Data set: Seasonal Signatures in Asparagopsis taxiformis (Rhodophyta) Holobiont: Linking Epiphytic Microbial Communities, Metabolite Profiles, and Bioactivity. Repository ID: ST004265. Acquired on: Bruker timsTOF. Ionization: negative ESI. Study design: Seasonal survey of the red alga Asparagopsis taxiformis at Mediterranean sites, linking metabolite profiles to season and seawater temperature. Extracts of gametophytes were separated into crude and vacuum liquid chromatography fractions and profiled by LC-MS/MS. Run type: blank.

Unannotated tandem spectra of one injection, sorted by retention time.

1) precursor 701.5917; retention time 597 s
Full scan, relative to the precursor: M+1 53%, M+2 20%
641.573=100, 642.575=59, 643.571=14, 312.288=12

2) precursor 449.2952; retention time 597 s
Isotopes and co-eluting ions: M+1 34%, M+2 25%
363.185=100, 433.262=58, 364.188=25, 434.264=19, 434.252=17, 435.255=10

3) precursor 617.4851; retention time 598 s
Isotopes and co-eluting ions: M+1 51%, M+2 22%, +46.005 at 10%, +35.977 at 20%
363.187=100, 531.374=54, 601.452=47, 532.383=40, 283.264=30, 602.447=26, 364.185=25, 126.905=23, 533.378=17, 617.483=14

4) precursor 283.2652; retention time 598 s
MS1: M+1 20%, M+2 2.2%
283.264=100, 221.060=2

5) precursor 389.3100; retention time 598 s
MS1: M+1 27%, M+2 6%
329.285=100

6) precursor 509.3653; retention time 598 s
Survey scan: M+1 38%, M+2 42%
433.269=100

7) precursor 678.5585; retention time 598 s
126.904=100, 617.485=43

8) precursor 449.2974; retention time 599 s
363.183=100, 433.265=64, 364.189=27, 434.274=25, 434.262=21, 365.187=12, 363.130=10, 435.264=10, 435.255=9

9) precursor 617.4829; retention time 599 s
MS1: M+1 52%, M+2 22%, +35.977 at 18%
601.449=100, 531.372=96, 363.186=92, 602.451=72, 532.375=62, 283.267=48, 364.188=44, 533.370=35, 617.478=34, 603.445=25

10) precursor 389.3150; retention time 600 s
329.291=100

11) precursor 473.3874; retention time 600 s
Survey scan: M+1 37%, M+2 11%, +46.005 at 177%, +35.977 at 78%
473.383=100, 387.281=19, 457.359=18

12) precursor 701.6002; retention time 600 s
641.573=100, 642.576=48, 643.571=8, 312.292=6

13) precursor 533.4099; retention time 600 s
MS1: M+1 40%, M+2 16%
473.384=100, 474.388=38, 475.383=11, 126.906=7, 219.089=5

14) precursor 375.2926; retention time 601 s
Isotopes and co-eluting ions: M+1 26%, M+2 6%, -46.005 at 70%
281.251=100

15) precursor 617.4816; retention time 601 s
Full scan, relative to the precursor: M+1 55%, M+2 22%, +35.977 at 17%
531.371=100, 601.453=100, 602.453=65, 363.183=63, 617.474=63, 532.373=45, 364.186=30, 126.902=25, 285.271=15, 552.503=13

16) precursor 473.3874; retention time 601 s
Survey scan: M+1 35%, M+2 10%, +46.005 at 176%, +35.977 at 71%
473.383=100, 219.087=19, 457.350=12, 458.353=11

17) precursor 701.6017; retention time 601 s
641.572=100, 642.575=46, 643.573=21, 312.288=9

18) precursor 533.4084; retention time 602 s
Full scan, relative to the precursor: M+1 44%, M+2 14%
473.385=100, 474.388=37, 475.384=11

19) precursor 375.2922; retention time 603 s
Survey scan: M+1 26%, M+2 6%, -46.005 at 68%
299.044=100, 120.022=80

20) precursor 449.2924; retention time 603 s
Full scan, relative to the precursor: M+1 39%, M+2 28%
363.186=100, 433.262=95, 434.263=25, 364.186=19, 365.185=14, 381.193=11, 435.259=10, 405.291=9

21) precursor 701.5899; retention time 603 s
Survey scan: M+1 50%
641.573=100, 642.574=56, 643.575=17, 312.289=9

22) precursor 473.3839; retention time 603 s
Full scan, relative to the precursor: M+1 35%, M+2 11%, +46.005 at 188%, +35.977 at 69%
473.385=100, 457.352=18, 387.274=14, 219.083=13

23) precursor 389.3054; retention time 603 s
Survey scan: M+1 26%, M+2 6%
329.290=100

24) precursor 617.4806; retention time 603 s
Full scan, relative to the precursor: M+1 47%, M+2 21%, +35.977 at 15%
363.185=100, 601.452=80, 531.371=73, 617.484=37, 532.373=32, 364.186=27, 602.455=27, 365.179=20, 602.439=17, 533.368=14

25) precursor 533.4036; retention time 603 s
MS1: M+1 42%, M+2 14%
473.385=100, 474.388=39, 475.387=8, 126.905=6

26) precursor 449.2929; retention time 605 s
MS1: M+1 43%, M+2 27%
363.185=100, 433.262=56, 434.269=27, 364.185=22, 365.192=11

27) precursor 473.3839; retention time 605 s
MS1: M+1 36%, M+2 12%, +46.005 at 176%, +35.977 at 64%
473.385=100, 219.090=27, 220.087=15, 457.350=13

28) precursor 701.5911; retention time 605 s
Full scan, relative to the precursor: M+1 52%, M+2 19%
641.573=100, 642.574=54, 643.572=13, 312.291=5

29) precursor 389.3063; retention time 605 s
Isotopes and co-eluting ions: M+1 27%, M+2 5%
329.288=100

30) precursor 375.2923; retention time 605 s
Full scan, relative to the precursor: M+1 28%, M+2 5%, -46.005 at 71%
277.170=100
